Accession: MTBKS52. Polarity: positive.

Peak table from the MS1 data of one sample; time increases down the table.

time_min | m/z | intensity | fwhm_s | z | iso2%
17.97 | 338.841 | 6.4e1 | 10 | - | -
17.97 | 305.861 | 5.5e1 | 4 | - | -
17.97 | 185.960 | 4.5e1 | 10 | - | -
17.97 | 144.981 | 4.1e1 | 8 | - | -
17.97 | 127.452 | 2.1e1 | 9 | - | -
17.97 | 125.466 | 2.0e1 | 6 | - | -
17.97 | 136.455 | 1.5e1 | 5 | - | -
17.97 | 144.933 | 1.2e1 | 4 | - | -
17.97 | 608.654 | 1.2e1 | 3 | - | -
17.98 | 147.965 | 5.9e1 | 5 | - | -
17.98 | 249.387 | 3.0e1 | 3 | - | -
17.98 | 185.916 | 2.9e1 | 6 | - | -
17.98 | 508.745 | 1.2e1 | 3 | - | -
17.99 | 210.921 | 5.0e1 | 6 | - | -
17.99 | 303.873 | 3.8e1 | 5 | - | -
17.99 | 350.866 | 3.6e1 | 7 | - | -
17.99 | 184.974 | 3.6e1 | 4 | - | -
17.99 | 241.393 | 2.0e1 | 4 | - | -
17.99 | 451.776 | 1.8e1 | 9 | - | -
17.99 | 490.723 | 1.8e1 | 6 | - | -
17.99 | 418.770 | 1.1e1 | 3 | - | -
18.00 | 414.737 | 6.0e1 | 3 | - | -
18.00 | 165.447 | 5.1e1 | 6 | - | -
18.00 | 156.970 | 4.7e1 | 6 | - | -
18.00 | 223.909 | 3.0e1 | 8 | - | -
18.00 | 133.968 | 2.5e1 | 9 | - | -
18.00 | 164.447 | 1.0e1 | 7 | - | -
18.01 | 147.968 | 6.4e1 | 6 | - | -
18.01 | 386.832 | 5.2e1 | 7 | - | -
18.01 | 363.786 | 1.7e1 | 4 | - | -
18.01 | 122.961 | 1.2e1 | 5 | - | -
18.02 | 165.445 | 5.2e1 | 15 | - | -
18.02 | 387.830 | 2.2e1 | 5 | - | -
18.02 | 225.889 | 1.3e1 | 6 | - | -
18.02 | 132.971 | 1.2e1 | 5 | - | -
18.02 | 529.748 | 1.1e1 | 5 | - | -
18.02 | 439.760 | 1.1e1 | 6 | - | -
18.03 | 334.867 | 6.8e1 | 14 | - | -
18.03 | 139.963 | 5.7e1 | 7 | - | -
18.03 | 578.649 | 2.5e1 | 5 | - | -
18.04 | 114.965 | 7.2e1 | 20 | - | -
18.04 | 140.951 | 1.7e1 | 5 | - | -
18.04 | 416.760 | 1.6e1 | 4 | - | -
18.04 | 654.630 | 1.4e1 | 4 | - | -
18.05 | 263.867 | 2.5e1 | 5 | - | -
18.05 | 195.916 | 1.7e1 | 7 | - | -
18.05 | 206.435 | 1.1e1 | 6 | - | -
18.05 | 376.803 | 9.1e0 | 3 | - | -
18.05 | 171.990 | 5.5e1 | 9 | - | -
18.05 | 291.848 | 1.6e1 | 4 | - | -
18.05 | 111.522 | 1.0e1 | 4 | - | -
18.06 | 144.934 | 2.0e1 | 5 | - | -
18.06 | 191.927 | 1.6e1 | 7 | - | -
18.06 | 174.449 | 1.1e1 | 5 | - | -
18.07 | 415.740 | 2.2e1 | 4 | - | -
18.07 | 127.456 | 1.5e1 | 8 | - | -
18.07 | 335.860 | 1.2e1 | 4 | - | -
18.08 | 414.744 | 5.7e1 | 5 | - | -
18.08 | 108.964 | 1.3e1 | 3 | - | -
18.09 | 363.794 | 2.5e1 | 4 | - | -
18.09 | 117.930 | 1.6e1 | 4 | - | -
18.09 | 322.346 | 1.0e1 | 4 | - | -
18.10 | 145.928 | 3.9e1 | 3 | 1 | -
18.10 | 411.762 | 9.1e0 | 5 | - | -
18.10 | 412.751 | 1.5e1 | 5 | - | -
18.11 | 293.842 | 5.9e1 | 15 | - | -
18.11 | 185.961 | 2.5e1 | 5 | - | -
18.11 | 185.916 | 1.8e1 | 3 | - | -
18.11 | 578.631 | 1.4e1 | 6 | - | -
18.12 | 125.962 | 1.4e1 | 6 | - | -
18.13 | 287.885 | 5.5e1 | 6 | - | -
18.13 | 115.965 | 4.2e1 | 18 | - | -
18.13 | 112.016 | 1.6e1 | 4 | - | -
18.13 | 562.649 | 1.6e1 | 8 | - | -
18.13 | 211.925 | 1.1e1 | 4 | - | -
18.13 | 504.726 | 1.1e1 | 6 | - | -
18.14 | 398.748 | 1.4e1 | 5 | - | -
18.16 | 112.959 | 3.4e1 | 3 | - | -
18.16 | 143.961 | 4.2e1 | 5 | - | -
18.16 | 117.935 | 2.3e1 | 4 | - | -
18.16 | 169.973 | 2.1e1 | 4 | - | -
18.16 | 100.505 | 1.6e1 | 4 | - | -
18.16 | 133.970 | 1.4e1 | 7 | - | -
18.18 | 487.687 | 1.2e1 | 3 | - | -
18.19 | 262.851 | 1.2e1 | 4 | - | -
18.20 | 275.886 | 2.6e1 | 5 | - | -
18.20 | 112.012 | 1.6e1 | 5 | - | -
18.20 | 248.862 | 1.2e1 | 4 | - | -
18.20 | 288.894 | 1.0e1 | 3 | - | -
18.21 | 259.886 | 2.8e1 | 4 | - | -
18.21 | 100.508 | 1.7e1 | 5 | - | -
18.21 | 234.943 | 4.5e1 | 6 | - | -
18.21 | 408.782 | 2.8e1 | 3 | - | -
18.21 | 155.968 | 1.1e1 | 5 | - | -
18.22 | 143.958 | 4.5e1 | 18 | - | -
18.22 | 338.841 | 4.3e1 | 8 | - | -
18.22 | 263.863 | 2.9e1 | 2 | - | -
18.24 | 293.848 | 3.7e1 | 3 | - | -
18.24 | 236.942 | 1.7e1 | 8 | - | -
18.25 | 112.016 | 9.1e0 | 7 | - | -
